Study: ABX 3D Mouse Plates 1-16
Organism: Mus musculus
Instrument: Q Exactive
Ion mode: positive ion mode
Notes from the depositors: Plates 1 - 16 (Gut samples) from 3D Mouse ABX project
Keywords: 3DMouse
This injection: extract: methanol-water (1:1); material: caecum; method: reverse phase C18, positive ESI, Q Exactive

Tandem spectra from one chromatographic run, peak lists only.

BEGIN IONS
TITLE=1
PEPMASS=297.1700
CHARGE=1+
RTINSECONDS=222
278.1733 100
279.1558 98
81.0703 88
86.0968 77
95.0859 74
69.0702 72
120.0808 55
67.0547 52
138.0624 52
93.0700 51
235.7838 51
207.0658 51
289.3370 51
97.1015 50
119.8943 49
243.2685 47
54.0634 42
END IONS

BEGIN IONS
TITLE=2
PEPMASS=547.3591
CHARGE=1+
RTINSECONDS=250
547.3573 100
86.0964 12
89.0598 11
116.0711 9
120.0804 8
70.0653 6
447.3087 6
84.0810 6
372.1450 6
177.0549 6
309.8244 5
133.0860 5
524.5540 5
73.0288 5
80.0550 4
END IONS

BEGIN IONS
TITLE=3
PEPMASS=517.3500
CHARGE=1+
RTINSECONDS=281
517.3560 100
131.0703 6
59.0497 4
445.2760 4
89.0592 3
60.0527 3
360.2376 3
455.3856 3
195.0571 3
386.0053 3
279.8254 3
208.0324 3
365.6881 3
END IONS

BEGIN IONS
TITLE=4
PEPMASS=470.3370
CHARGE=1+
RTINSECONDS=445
470.3371 100
321.2762 53
90.9768 4
213.0893 3
168.1043 2
END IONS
